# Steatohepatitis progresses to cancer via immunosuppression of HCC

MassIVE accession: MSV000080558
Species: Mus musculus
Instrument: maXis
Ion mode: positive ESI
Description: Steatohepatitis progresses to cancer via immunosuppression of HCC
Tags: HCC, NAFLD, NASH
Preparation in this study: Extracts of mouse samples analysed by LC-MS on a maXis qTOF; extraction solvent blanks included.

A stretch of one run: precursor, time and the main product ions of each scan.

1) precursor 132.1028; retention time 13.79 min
132.1019 ... 100;
121.9654 ... 7;
120.0286 ... 7;
110.0158 ... 11;
97.0106 ... 7;
87.1003 ... 8;
86.0993 ... 92

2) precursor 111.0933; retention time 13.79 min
111.0902 ... 20;
107.0147 ... 17;
106.0162 ... 100;
103.9348 ... 7;
103.9014 ... 8;
101.0140 ... 16;
100.0095 ... 11;
98.0103 ... 31;
97.0116 ... 89;
90.0680 ... 18;
89.0033 ... 30;
88.0062 ... 84;
79.0025 ... 17

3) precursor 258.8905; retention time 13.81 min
257.1684 ... 6;
257.1361 ... 11;
218.1663 ... 8;
212.1036 ... 6;
203.9989 ... 8;
202.1367 ... 6;
202.0889 ... 8;
170.9974 ... 5;
154.0482 ... 8;
108.9919 ... 7;
90.9779 ... 100

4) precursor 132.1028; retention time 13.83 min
132.1029 ... 80;
121.9670 ... 28;
114.0909 ... 6;
113.0198 ... 9;
97.0111 ... 8;
87.1033 ... 14;
86.0981 ... 100

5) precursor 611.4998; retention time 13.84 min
611.5009 ... 100;
609.4839 ... 48;
609.3291 ... 7;
608.4245 ... 19;
511.4120 ... 5;
468.3939 ... 5;
443.0147 ... 4;
416.4838 ... 5;
411.9384 ... 3;
397.3573 ... 4;
377.2631 ... 4;
370.2353 ... 10;
330.2502 ... 5;
329.2629 ... 4;
310.3125 ... 4;
251.8254 ... 5;
226.9540 ... 6;
135.1190 ... 4

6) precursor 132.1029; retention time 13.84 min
132.1032 ... 99;
123.9625 ... 12;
121.9694 ... 4;
112.0201 ... 24;
111.0265 ... 9;
106.0141 ... 11;
98.0100 ... 11;
86.0983 ... 100

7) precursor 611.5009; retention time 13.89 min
611.4996 ... 100;
609.4895 ... 36;
609.4081 ... 5;
608.4410 ... 9;
608.3660 ... 5;
592.5435 ... 6;
591.5625 ... 7;
505.4286 ... 6;
505.2674 ... 7;
474.9639 ... 6;
471.3731 ... 6;
370.2340 ... 9;
330.2555 ... 15;
302.2231 ... 5;
284.8159 ... 10;
264.2672 ... 5;
263.1617 ... 11;
245.0659 ... 5

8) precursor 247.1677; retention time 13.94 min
191.9798 ... 7;
189.1208 ... 16;
182.9695 ... 7;
177.9871 ... 10;
150.0622 ... 17;
124.0876 ... 100;
80.9475 ... 25

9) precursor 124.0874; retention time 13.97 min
124.0880 ... 100;
83.0608 ... 3

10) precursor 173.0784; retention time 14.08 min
173.0794 ... 100;
130.0651 ... 11;
114.0552 ... 10;
112.0821 ... 13

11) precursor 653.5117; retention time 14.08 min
653.5176 ... 100;
651.5060 ... 3;
651.4581 ... 3;
650.7058 ... 3;
650.4886 ... 5;
639.5685 ... 4;
616.6543 ... 3;
615.4708 ... 4;
589.4639 ... 4;
564.4290 ... 3;
346.2400 ... 6;
320.2700 ... 3;
307.2705 ... 3;
275.1608 ... 6;
264.8447 ... 3;
249.2672 ... 3;
196.8619 ... 3;
80.9486 ... 4

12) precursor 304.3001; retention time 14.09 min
304.2989 ... 100;
302.3005 ... 16;
280.9048 ... 8;
245.0885 ... 5;
238.9100 ... 7;
232.1075 ... 5;
230.1045 ... 8;
212.2326 ... 16;
211.2022 ... 8;
175.0338 ... 5;
170.0208 ... 8;
169.0335 ... 5;
163.0038 ... 8;
155.9632 ... 8;
132.9828 ... 6;
104.9943 ... 6;
91.0559 ... 16;
80.9487 ... 8

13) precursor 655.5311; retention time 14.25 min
655.5296 ... 100;
653.5094 ... 87;
635.4795 ... 4;
614.9815 ... 5;
607.5986 ... 6;
591.4788 ... 10;
589.4601 ... 5;
361.9790 ... 5;
352.2499 ... 4;
348.2673 ... 7;
345.1459 ... 5;
326.2313 ... 4;
299.1544 ... 4;
276.8914 ... 5;
275.1580 ... 12;
211.0790 ... 5;
163.0009 ... 4;
151.9211 ... 5

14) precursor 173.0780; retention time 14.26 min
173.0761 ... 100;
130.1063 ... 8;
130.0613 ... 21

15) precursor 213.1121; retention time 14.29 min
213.1132 ... 100;
153.1002 ... 7;
131.0872 ... 10;
130.0900 ... 17;
117.0431 ... 7;
114.0660 ... 12

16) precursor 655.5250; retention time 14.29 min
655.5208 ... 94;
653.6125 ... 4;
653.5101 ... 100;
653.3804 ... 4;
653.2729 ... 4;
653.1436 ... 4;
652.5485 ... 5;
642.7640 ... 5;
641.5540 ... 6;
615.3521 ... 4;
591.4694 ... 7;
589.4620 ... 6;
588.5519 ... 5;
348.2623 ... 4;
310.2801 ... 6;
300.2951 ... 5;
276.1634 ... 7;
275.1532 ... 5

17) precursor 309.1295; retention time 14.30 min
309.1306 ... 100;
307.1894 ... 7;
244.0467 ... 6;
240.9185 ... 7;
216.9066 ... 7;
176.0391 ... 8;
166.0663 ... 10;
151.0922 ... 9;
138.9080 ... 10;
125.0897 ... 5;
82.0744 ... 7;
80.9488 ... 14

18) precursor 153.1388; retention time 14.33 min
153.1376 ... 100;
137.0934 ... 8;
135.0932 ... 7;
127.0838 ... 7;
111.0650 ... 4;
81.0438 ... 4

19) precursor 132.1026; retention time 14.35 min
132.1020 ... 100;
121.9740 ... 8;
111.0065 ... 8;
100.0128 ... 8;
97.0112 ... 8;
90.9807 ... 7;
86.0983 ... 83

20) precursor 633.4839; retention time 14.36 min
633.4855 ... 100;
631.5297 ... 18;
631.4630 ... 27;
631.3891 ... 11;
631.3124 ... 5;
566.4751 ... 9;
565.4542 ... 12;
536.2307 ... 6;
520.5896 ... 6;
461.8841 ... 5;
411.8591 ... 5;
392.3858 ... 6;
351.2334 ... 6;
324.1948 ... 7;
248.2215 ... 5;
235.1229 ... 5;
226.9490 ... 13;
77.9717 ... 5

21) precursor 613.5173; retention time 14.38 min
613.5163 ... 100;
611.5134 ... 11;
611.4482 ... 2;
611.3926 ... 4;
610.4886 ... 3;
592.5755 ... 3;
546.8898 ... 2;
407.0479 ... 3;
357.0628 ... 2;
355.0645 ... 3;
348.2746 ... 3;
283.2606 ... 2;
270.9797 ... 2;
172.0341 ... 2;
155.0858 ... 3;
149.1319 ... 3;
138.9105 ... 3;
90.9778 ... 3

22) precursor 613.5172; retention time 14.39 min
613.5162 ... 100;
611.8926 ... 4;
611.4943 ... 20;
610.5324 ... 3;
610.5005 ... 4;
566.0818 ... 3;
559.5106 ... 6;
412.9949 ... 4;
377.2707 ... 5;
349.2052 ... 3;
317.9761 ... 6;
312.9389 ... 4;
311.2967 ... 5;
310.3107 ... 3;
263.1638 ... 5;
218.9186 ... 3;
186.1554 ... 4;
173.0905 ... 3

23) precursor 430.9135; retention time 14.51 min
429.3651 ... 25;
429.3228 ... 9;
429.2835 ... 10;
429.1470 ... 6;
428.3076 ... 22;
412.2831 ... 6;
362.9187 ... 7;
294.9363 ... 8;
252.8763 ... 10;
227.9555 ... 6;
226.9511 ... 100;
203.1174 ... 7;
196.8718 ... 7;
184.8979 ... 6;
163.1124 ... 7;
158.9620 ... 6;
135.0035 ... 6;
90.9781 ... 6

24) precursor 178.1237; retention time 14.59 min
178.1232 ... 100;
161.1071 ... 10;
159.1255 ... 16;
137.1071 ... 6;
136.0697 ... 11

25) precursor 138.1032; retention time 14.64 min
138.1032 ... 100;
126.9683 ... 8;
123.0565 ... 4;
122.0698 ... 6;
120.0799 ... 4;
98.0971 ... 5

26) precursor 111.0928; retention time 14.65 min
111.0927 ... 100;
106.0149 ... 11;
97.0139 ... 4;
88.0025 ... 3

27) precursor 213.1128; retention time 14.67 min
213.1122 ... 100;
203.0141 ... 7;
198.0676 ... 6;
187.9826 ... 6;
172.1057 ... 5;
170.1956 ... 4;
130.0873 ... 14

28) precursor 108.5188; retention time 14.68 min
106.0131 ... 45;
102.1126 ... 53;
98.0165 ... 100;
97.0123 ... 31;
78.9995 ... 33

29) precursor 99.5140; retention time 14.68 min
98.0110 ... 12;
97.0107 ... 100;
92.9486 ... 4;
88.0066 ... 21;
79.0015 ... 5;
76.9333 ... 4;
74.9459 ... 6

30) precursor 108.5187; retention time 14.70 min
106.0140 ... 62;
101.0133 ... 29;
98.0151 ... 100;
97.0101 ... 78;
96.0109 ... 32;
89.0036 ... 38;
88.0336 ... 30;
88.0074 ... 71;
84.0830 ... 18;
79.9938 ... 30

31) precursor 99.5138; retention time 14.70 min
98.0105 ... 14;
97.0111 ... 100;
88.0052 ... 40;
79.0035 ... 4

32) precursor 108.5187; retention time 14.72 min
106.0116 ... 15;
104.9158 ... 6;
103.0184 ... 11;
100.0122 ... 19;
99.9791 ... 7;
98.0156 ... 100;
97.0168 ... 25;
96.0120 ... 64;
95.0121 ... 6;
89.0043 ... 12;
88.0064 ... 68;
87.0068 ... 38;
86.8836 ... 13;
86.0078 ... 11;
85.0108 ... 9;
79.9997 ... 9;
79.0161 ... 9;
78.0015 ... 28

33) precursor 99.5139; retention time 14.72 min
98.0105 ... 19;
97.0110 ... 100;
96.0111 ... 14;
93.9582 ... 4;
93.0052 ... 3;
92.9518 ... 3;
91.0028 ... 3;
89.0045 ... 8;
88.0058 ... 25;
87.0056 ... 6;
83.9991 ... 6;
79.0047 ... 11;
77.9443 ... 3

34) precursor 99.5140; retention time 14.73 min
98.0107 ... 19;
97.0113 ... 100;
96.0113 ... 65;
90.9492 ... 9;
89.0044 ... 11;
88.0062 ... 20;
87.0644 ... 3;
87.0068 ... 66;
74.9392 ... 3

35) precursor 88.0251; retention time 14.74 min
86.0084 ... 100;
82.9986 ... 17;
78.0015 ... 90;
74.9404 ... 20

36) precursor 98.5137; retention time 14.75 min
97.0116 ... 12;
96.0112 ... 89;
95.0124 ... 8;
90.9490 ... 9;
88.0045 ... 7;
87.0063 ... 100;
86.0087 ... 8;
78.0010 ... 6

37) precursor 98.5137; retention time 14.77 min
97.0103 ... 6;
96.0110 ... 78;
95.0135 ... 5;
90.9485 ... 6;
88.0066 ... 4;
87.0064 ... 100;
86.0084 ... 9;
78.0021 ... 6

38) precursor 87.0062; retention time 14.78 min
87.0069 ... 100;
84.0170 ... 28

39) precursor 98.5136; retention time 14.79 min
97.0127 ... 4;
96.0107 ... 100;
95.0122 ... 4;
87.0062 ... 96;
86.0084 ... 5;
78.0004 ... 8

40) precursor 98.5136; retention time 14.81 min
97.0115 ... 9;
96.0112 ... 82;
95.0127 ... 5;
90.9497 ... 7;
89.0060 ... 3;
88.9543 ... 4;
87.0062 ... 100;
86.0089 ... 8;
77.9992 ... 7

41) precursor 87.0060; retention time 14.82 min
87.0040 ... 75;
82.2806 ... 41;
78.4950 ... 46;
78.0027 ... 100

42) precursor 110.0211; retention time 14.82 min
110.0197 ... 4;
105.0157 ... 8;
99.9486 ... 4;
99.0144 ... 38;
98.0155 ... 11;
97.0100 ... 5;
96.0109 ... 68;
95.0134 ... 5;
87.0060 ... 100;
86.0086 ... 10;
78.0011 ... 9

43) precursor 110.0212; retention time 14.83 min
105.0156 ... 6;
99.9501 ... 4;
99.0146 ... 34;
98.0154 ... 14;
97.0125 ... 4;
96.0112 ... 68;
95.0141 ... 7;
90.9496 ... 3;
87.0063 ... 100;
86.0087 ... 9;
78.0010 ... 9

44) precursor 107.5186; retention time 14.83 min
104.0181 ... 9;
102.0273 ... 13;
98.9440 ... 5;
97.9516 ... 8;
96.0110 ... 14;
95.0133 ... 100;
93.0259 ... 19;
87.0068 ... 40;
86.0089 ... 82;
85.0126 ... 12;
84.0186 ... 9;
77.0043 ... 24

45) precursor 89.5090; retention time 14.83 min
87.0063 ... 100;
86.0092 ... 15;
78.0028 ... 4

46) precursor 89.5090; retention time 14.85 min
87.0063 ... 100;
86.0093 ... 9;
78.0005 ... 6

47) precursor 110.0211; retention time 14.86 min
110.0216 ... 4;
108.0181 ... 3;
105.0158 ... 11;
99.9498 ... 4;
99.0145 ... 32;
98.0158 ... 11;
96.0111 ... 72;
95.0137 ... 6;
87.0060 ... 100;
86.0085 ... 9;
78.0018 ... 10

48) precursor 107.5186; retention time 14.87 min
105.0163 ... 21;
101.0222 ... 21;
99.0152 ... 24;
98.0498 ... 8;
98.0163 ... 14;
96.0015 ... 7;
95.0326 ... 15;
95.0140 ... 100;
93.0218 ... 47;
92.9521 ... 8;
90.9478 ... 16;
88.9540 ... 24;
87.0075 ... 22;
86.9732 ... 10;
86.0097 ... 92;
79.0236 ... 15;
77.0051 ... 38;
74.9679 ... 18

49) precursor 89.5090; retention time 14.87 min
87.0063 ... 100;
86.0081 ... 14;
78.0008 ... 6

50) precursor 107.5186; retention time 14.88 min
105.0327 ... 11;
105.0153 ... 12;
104.0378 ... 16;
102.0247 ... 14;
98.0183 ... 21;
97.0250 ... 11;
96.0440 ... 9;
95.0134 ... 62;
93.0201 ... 30;
87.0062 ... 10;
86.0067 ... 100;
84.0177 ... 8;
78.0004 ... 14

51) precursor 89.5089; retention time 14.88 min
87.0061 ... 100;
86.0097 ... 12;
78.0016 ... 5

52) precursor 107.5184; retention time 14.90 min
105.0299 ... 15;
102.0257 ... 20;
99.1368 ... 10;
98.0158 ... 42;
97.9516 ... 6;
96.0119 ... 19;
95.0123 ... 66;
93.0227 ... 100;
88.9545 ... 9;
87.0060 ... 31;
86.1137 ... 6;
86.0387 ... 6;
86.0088 ... 92;
85.9487 ... 9;
84.0165 ... 22;
77.9993 ... 11;
77.0047 ... 11

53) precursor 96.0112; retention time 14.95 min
96.0105 ... 58;
94.0684 ... 8;
90.9503 ... 22;
88.9531 ... 4;
87.1157 ... 5;
87.0064 ... 100;
86.0081 ... 14;
85.0086 ... 4;
79.9437 ... 4;
78.0028 ... 12

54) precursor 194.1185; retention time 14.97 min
194.1188 ... 29;
176.9781 ... 11;
174.9822 ... 8;
173.9844 ... 36;
171.9903 ... 14;
170.9754 ... 16;
166.9915 ... 8;
164.9862 ... 100;
162.9634 ... 10;
155.9758 ... 23;
151.9708 ... 10;
148.9886 ... 31;
141.9604 ... 8;
134.9719 ... 10;
116.9665 ... 16;
111.9837 ... 8;
107.0458 ... 9;
90.9458 ... 8

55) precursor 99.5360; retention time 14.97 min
97.9705 ... 3;
97.0120 ... 10;
96.0114 ... 57;
90.9498 ... 11;
88.0073 ... 4;
87.0065 ... 100;
78.0014 ... 10

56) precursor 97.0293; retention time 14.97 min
95.0129 ... 7;
90.9510 ... 14;
87.0064 ... 100;
86.0083 ... 10;
78.0019 ... 4

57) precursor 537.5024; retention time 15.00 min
519.0010 ... 31;
509.9983 ... 100;
507.9055 ... 13;
507.4963 ... 18;
504.4294 ... 13;
503.2383 ... 17;
494.5004 ... 15;
490.4094 ... 13;
483.1814 ... 13;
473.1555 ... 14;
471.9379 ... 13;
470.4456 ... 13;
470.0313 ... 13;
453.9466 ... 22;
445.0802 ... 15;
403.1391 ... 13;
396.9057 ... 16;
102.0210 ... 13

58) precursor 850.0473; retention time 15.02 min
850.0517 ... 83;
809.0047 ... 22;
808.0046 ... 100;
807.9181 ... 17;
675.9828 ... 30;
631.5586 ... 11;
563.9555 ... 13;
543.9779 ... 18;
532.7306 ... 11;
511.1717 ... 12;
451.9502 ... 13;
431.9517 ... 32;
418.4361 ... 17;
359.9490 ... 23;
334.1495 ... 13;
320.9234 ... 29;
245.9300 ... 15;
175.9876 ... 13

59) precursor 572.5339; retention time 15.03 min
565.9614 ... 16;
554.9769 ... 20;
547.0095 ... 28;
543.4920 ... 26;
540.4952 ... 32;
539.9951 ... 14;
539.5036 ... 29;
531.8333 ... 18;
528.1313 ... 16;
526.5089 ... 100;
526.1279 ... 13;
524.3500 ... 12;
504.2821 ... 17;
473.1396 ... 16;
453.9339 ... 13;
441.7306 ... 16;
345.8610 ... 12;
296.9488 ... 13
